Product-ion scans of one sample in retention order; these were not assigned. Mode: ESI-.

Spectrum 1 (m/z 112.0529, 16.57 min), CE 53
#peak_mz;Rel. Int. %
65.0780;2
75.9044;2
78.9048;2
78.9097;2
112.0532;100

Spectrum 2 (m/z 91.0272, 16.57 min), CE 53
#peak_mz;Rel. Int. %
52.9304;86
62.1662;100
64.5095;94
65.4187;95
86.6459;95

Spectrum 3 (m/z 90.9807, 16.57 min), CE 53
#peak_mz;Rel. Int. %
52.5953;80
60.5884;89
63.8857;83
75.4080;100

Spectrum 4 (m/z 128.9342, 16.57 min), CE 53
#peak_mz;Rel. Int. %
79.0016;30
84.9438;100
91.0770;28

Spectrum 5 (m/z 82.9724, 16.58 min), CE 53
#peak_mz;Rel. Int. %
57.2686;100
61.1643;98

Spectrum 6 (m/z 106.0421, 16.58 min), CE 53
#peak_mz;Rel. Int. %
51.1955;75
54.8099;68
72.2703;83
77.8552;88
104.0422;100

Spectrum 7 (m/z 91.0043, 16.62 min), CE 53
#peak_mz;Rel. Int. %
57.3764;78
60.1224;78
77.1078;100

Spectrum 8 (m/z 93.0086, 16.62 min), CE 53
#peak_mz;Rel. Int. %
60.5754;74
93.0104;100

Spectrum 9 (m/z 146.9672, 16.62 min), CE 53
#peak_mz;Rel. Int. %
61.9883;100

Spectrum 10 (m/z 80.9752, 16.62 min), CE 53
#peak_mz;Rel. Int. %
51.6646;79
53.2298;73
54.5044;69
55.6439;75
58.2765;83
61.6223;83
65.7843;100
71.2298;81

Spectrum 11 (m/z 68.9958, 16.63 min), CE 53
#peak_mz;Rel. Int. %
51.2341;82
55.4063;82
58.3408;82
67.4255;100

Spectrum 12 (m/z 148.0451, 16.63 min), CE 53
#peak_mz;Rel. Int. %
51.1600;54
53.1602;52
61.9883;69
62.9854;62
76.5712;56
91.7831;62
91.9908;100

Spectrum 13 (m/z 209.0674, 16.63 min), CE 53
#peak_mz;Rel. Int. %
58.4942;87
151.0075;100

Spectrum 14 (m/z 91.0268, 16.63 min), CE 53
#peak_mz;Rel. Int. %
59.5066;74
59.9852;100
68.2569;88
86.2215;91

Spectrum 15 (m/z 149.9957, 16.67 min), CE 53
#peak_mz;Rel. Int. %
60.8609;82
64.4285;73
119.2046;84
140.0563;100

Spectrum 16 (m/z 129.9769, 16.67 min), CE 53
#peak_mz;Rel. Int. %
50.0731;5
60.0248;5
61.9884;100
67.0501;6
83.0342;6
91.9905;9

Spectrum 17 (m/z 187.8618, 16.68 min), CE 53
#peak_mz;Rel. Int. %
61.9885;100
74.0423;18
112.1183;18
141.8691;21
159.8811;52

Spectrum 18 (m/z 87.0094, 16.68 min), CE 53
#peak_mz;Rel. Int. %
50.0523;79
50.9453;86
58.0500;82
61.8954;80
64.9314;85
66.0342;86
68.9133;77
75.9141;100
76.0702;78
78.0534;88
78.9737;91
85.0514;97

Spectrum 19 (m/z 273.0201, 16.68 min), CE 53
#peak_mz;Rel. Int. %
59.0636;32
68.9959;100
249.9752;40
268.9266;46

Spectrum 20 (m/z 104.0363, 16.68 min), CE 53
#peak_mz;Rel. Int. %
71.4762;81
92.7546;100
97.9262;91

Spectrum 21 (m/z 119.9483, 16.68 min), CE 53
#peak_mz;Rel. Int. %
55.7885;16
61.9884;100
65.1485;17
66.2773;18
80.3719;21
106.1653;20
116.3056;19

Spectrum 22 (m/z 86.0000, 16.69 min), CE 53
#peak_mz;Rel. Int. %
51.2474;28
53.0325;29
53.3423;27
53.3535;29
53.5025;35
68.5158;33
76.4292;45
78.1101;33
86.0002;100

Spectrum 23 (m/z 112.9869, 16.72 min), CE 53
#peak_mz;Rel. Int. %
68.9959;100
112.9872;4

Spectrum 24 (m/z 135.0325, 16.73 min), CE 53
#peak_mz;Rel. Int. %
65.0145;37
66.0098;11
89.0251;25
92.0261;100
135.0325;68

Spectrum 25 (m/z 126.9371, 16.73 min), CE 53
#peak_mz;Rel. Int. %
51.1022;10
58.4368;11
59.8567;13
63.7170;11
82.9466;100
91.9932;27
107.8906;12

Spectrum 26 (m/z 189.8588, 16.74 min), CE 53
#peak_mz;Rel. Int. %
59.0370;16
61.9883;100
122.8299;23
123.9494;21
143.8668;64
161.8770;35

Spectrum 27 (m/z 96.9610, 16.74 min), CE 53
#peak_mz;Rel. Int. %
78.9595;74
79.9575;44
84.0860;7
96.9611;100

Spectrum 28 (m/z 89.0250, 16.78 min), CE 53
#peak_mz;Rel. Int. %
71.0139;3
80.9534;2
87.0097;2
89.0251;100

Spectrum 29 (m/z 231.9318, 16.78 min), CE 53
#peak_mz;Rel. Int. %
52.8967;21
58.9552;22
61.9888;23
91.9906;28
95.1164;28
99.9272;100

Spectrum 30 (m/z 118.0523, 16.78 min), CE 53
#peak_mz;Rel. Int. %
53.7634;27
57.5784;35
62.3353;31
72.0096;34
74.0251;100
78.6015;37

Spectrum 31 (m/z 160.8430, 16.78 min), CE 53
#peak_mz;Rel. Int. %
54.7619;22
70.3724;22
91.9893;26
142.2093;27
160.8438;100

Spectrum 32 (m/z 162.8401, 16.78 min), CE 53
#peak_mz;Rel. Int. %
61.9882;50
73.9518;34
91.9911;40
100.0432;32
112.1355;29
162.8405;100

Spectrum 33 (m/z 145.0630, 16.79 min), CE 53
#peak_mz;Rel. Int. %
55.5019;46
90.5662;55
91.9902;100
96.9303;58
127.2854;57

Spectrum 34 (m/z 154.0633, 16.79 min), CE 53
#peak_mz;Rel. Int. %
60.9298;41
63.0397;47
93.0468;100
154.0638;60

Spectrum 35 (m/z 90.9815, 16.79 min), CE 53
#peak_mz;Rel. Int. %
50.5154;72
63.9151;73
64.7909;83
65.1675;80
68.6613;100

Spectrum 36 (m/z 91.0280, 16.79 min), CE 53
#peak_mz;Rel. Int. %
53.7255;96
54.4503;96
57.0971;90
65.1623;99
82.8046;100

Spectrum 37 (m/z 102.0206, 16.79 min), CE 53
#peak_mz;Rel. Int. %
59.6354;92
61.3116;94
93.3141;100

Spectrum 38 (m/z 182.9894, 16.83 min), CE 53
#peak_mz;Rel. Int. %
68.9958;100
112.9871;25

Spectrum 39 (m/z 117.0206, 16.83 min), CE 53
#peak_mz;Rel. Int. %
73.0296;100
91.9926;18
108.9783;14
117.0207;36

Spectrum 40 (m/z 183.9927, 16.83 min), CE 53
#peak_mz;Rel. Int. %
68.9592;10
68.9959;100
69.9412;10
69.9994;46
113.9902;21
123.8317;8

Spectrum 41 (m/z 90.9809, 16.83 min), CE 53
#peak_mz;Rel. Int. %
86.1888;100

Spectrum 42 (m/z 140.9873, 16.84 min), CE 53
#peak_mz;Rel. Int. %
58.3773;100
62.6809;91
70.6714;74
70.9819;83
74.0764;80
89.4838;90

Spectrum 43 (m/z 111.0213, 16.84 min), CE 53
#peak_mz;Rel. Int. %
53.0933;37
53.3404;38
78.9594;54
111.0217;100

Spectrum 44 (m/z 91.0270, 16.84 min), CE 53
#peak_mz;Rel. Int. %
66.9769;95
68.1944;100

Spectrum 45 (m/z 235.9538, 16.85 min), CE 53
#peak_mz;Rel. Int. %
61.9883;100
91.9892;12
91.9944;9
144.1859;7
208.1234;6

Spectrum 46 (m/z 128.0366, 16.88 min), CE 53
#peak_mz;Rel. Int. %
52.9095;4
91.9926;9
123.0823;5
128.0367;100

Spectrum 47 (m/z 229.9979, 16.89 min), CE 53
#peak_mz;Rel. Int. %
63.0329;7
68.0323;9
68.9958;100
69.9992;35
87.0308;10
93.9068;8
97.9547;8
113.9911;12
123.9732;8
127.9018;8

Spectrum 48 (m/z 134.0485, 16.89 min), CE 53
#peak_mz;Rel. Int. %
75.8974;17
96.9583;17
107.0378;29
134.0485;100

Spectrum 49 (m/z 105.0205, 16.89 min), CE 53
#peak_mz;Rel. Int. %
59.0138;100
73.0684;14
73.0844;14
88.8743;20
105.0207;21

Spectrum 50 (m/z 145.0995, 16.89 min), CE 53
#peak_mz;Rel. Int. %
62.9131;47
87.0790;51
91.9915;100
119.1518;49
145.0997;63

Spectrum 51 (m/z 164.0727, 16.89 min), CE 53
#peak_mz;Rel. Int. %
72.6720;26
77.3371;25
91.9894;100
113.5226;29
118.6191;31

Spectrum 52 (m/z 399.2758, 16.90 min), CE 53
#peak_mz;Rel. Int. %
67.1185;64
70.4467;88
91.9915;100
169.9815;94
170.2213;81
197.7192;85
198.7346;88
293.6642;84

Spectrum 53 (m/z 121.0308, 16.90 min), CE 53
#peak_mz;Rel. Int. %
52.2123;38
57.4631;43
72.3369;42
74.4355;48
91.9899;70
109.8318;47
110.7760;48
121.0314;100

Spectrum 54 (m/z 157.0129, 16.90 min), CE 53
#peak_mz;Rel. Int. %
65.9743;69
89.0254;80
91.9924;97
130.0054;100

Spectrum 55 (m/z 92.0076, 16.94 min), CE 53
#peak_mz;Rel. Int. %
53.6399;84
56.5772;78
61.4873;86
89.6580;100

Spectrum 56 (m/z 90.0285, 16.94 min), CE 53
#peak_mz;Rel. Int. %
74.6455;62
87.1779;68
90.0284;100

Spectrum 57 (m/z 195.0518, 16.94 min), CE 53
#peak_mz;Rel. Int. %
50.6881;71
51.2024;69
53.7512;67
54.2281;76
55.9924;88
76.1608;83
83.7906;87
104.2240;86
159.8422;90
173.3587;100

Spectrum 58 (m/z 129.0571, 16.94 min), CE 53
#peak_mz;Rel. Int. %
77.0823;20
84.9438;100
91.9897;24
95.0932;23

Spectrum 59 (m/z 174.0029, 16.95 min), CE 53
#peak_mz;Rel. Int. %
61.9883;100
75.3100;16
79.4605;18
86.6935;18
91.9918;76
118.0951;20
136.7336;24

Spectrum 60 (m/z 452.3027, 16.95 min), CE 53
#peak_mz;Rel. Int. %
62.0166;47
66.9986;43
84.0450;50
91.9921;100
136.9230;57
209.9142;63
296.7731;64

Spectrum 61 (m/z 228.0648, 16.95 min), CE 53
#peak_mz;Rel. Int. %
50.5823;40
50.7467;34
56.9639;35
60.9331;37
69.7403;38
75.1668;36
78.9596;100
108.8372;42

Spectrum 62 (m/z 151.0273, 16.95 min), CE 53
#peak_mz;Rel. Int. %
101.9264;99
104.0490;100
149.1364;98

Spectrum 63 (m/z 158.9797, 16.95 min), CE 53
#peak_mz;Rel. Int. %
62.0142;63
74.0109;62
91.9927;100
115.1003;63
149.8646;62

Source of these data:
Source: Mus musculus
Instrument: Thermo Q Exactive Orbitrap
Preparation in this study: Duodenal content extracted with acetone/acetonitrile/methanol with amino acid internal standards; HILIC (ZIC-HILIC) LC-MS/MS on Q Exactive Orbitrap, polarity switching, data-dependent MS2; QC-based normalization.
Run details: time: 4 h after injection; material: duodenum intestinal content; treatment: vehicle (saline); treatment group: Vehicle; chromatography: HILIC; Merck SeQuant ZIC-HILIC (150 x 2.1 mm, 5 µm)
Data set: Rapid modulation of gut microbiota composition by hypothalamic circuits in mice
